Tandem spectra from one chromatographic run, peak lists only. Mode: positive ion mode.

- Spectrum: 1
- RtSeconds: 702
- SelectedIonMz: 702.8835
#m/z	relative abundance
271.156	8
315.206	8
353.107	4
503.294	13
504.210	4
597.380	4
641.444	4
684.868	5
685.391	100
686.383	19

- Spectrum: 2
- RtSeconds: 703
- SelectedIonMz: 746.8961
#m/z	relative abundance
271.079	9
397.171	5
465.308	4
547.257	28
548.261	6
597.530	5
641.357	5
729.424	100
730.499	38
731.469	5

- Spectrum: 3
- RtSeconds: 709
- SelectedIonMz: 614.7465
#m/z	relative abundance
265.138	3
271.242	6
314.983	6
353.055	4
415.200	21
509.454	4
596.859	6
597.322	100
598.362	19
599.372	3

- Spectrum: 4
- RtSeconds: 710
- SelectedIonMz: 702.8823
#m/z	relative abundance
265.112	4
271.243	6
315.232	8
397.163	7
415.183	6
503.242	18
683.240	6
684.391	5
685.390	100
686.357	21

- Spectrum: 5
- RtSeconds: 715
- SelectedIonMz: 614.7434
#m/z	relative abundance
221.068	5
265.140	4
271.250	8
315.082	15
415.229	18
416.160	5
553.366	5
596.959	9
597.339	100
598.341	25

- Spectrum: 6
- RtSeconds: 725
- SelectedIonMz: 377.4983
#m/z	relative abundance
133.114	23
157.131	24
159.127	32
171.118	35
177.083	13
185.175	9
195.092	100
197.118	16
251.181	13
253.156	9

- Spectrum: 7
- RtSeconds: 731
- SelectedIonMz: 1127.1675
#m/z	relative abundance
631.329	22
696.383	31
708.389	11
714.401	83
715.360	25
825.430	15
843.431	72
844.439	23
1108.660	100
1109.626	55

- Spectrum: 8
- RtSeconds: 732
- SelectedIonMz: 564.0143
#m/z	relative abundance
256.208	100
257.184	23
284.208	95
285.247	20
413.219	20
532.323	19
546.330	14
549.670	14
554.778	53
555.265	30

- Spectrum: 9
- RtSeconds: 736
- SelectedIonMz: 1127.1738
#m/z	relative abundance
631.298	20
696.367	26
714.353	79
715.401	23
807.428	14
825.327	15
843.411	75
844.411	30
1108.646	100
1109.581	53

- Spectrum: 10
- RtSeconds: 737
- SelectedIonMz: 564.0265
#m/z	relative abundance
256.199	84
257.200	12
284.192	79
413.243	21
420.147	13
520.275	17
541.325	15
549.774	19
554.760	100
555.230	30

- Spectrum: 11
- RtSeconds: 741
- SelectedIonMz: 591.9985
#m/z	relative abundance
256.198	51
511.182	44
512.221	67
517.191	74
526.194	100
526.724	56
535.186	46
581.198	37
581.703	76
582.682	68

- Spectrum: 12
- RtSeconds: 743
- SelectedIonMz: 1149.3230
#m/z	relative abundance
623.250	8
736.400	24
902.602	10
1017.507	20
1018.591	11
1035.599	100
1036.554	56
1037.580	14
1130.614	27
1131.664	21

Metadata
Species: Fungi
MS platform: amaZon X
Preparation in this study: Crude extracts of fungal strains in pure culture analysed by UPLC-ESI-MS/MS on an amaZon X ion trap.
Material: crude extract of pure fungal culture
Setting: root endosphere isolate
Method: UPLC-ESI-MS/MS, amaZon X
Project: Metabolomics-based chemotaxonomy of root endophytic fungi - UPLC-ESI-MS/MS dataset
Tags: Endophytes, Fungi
Repository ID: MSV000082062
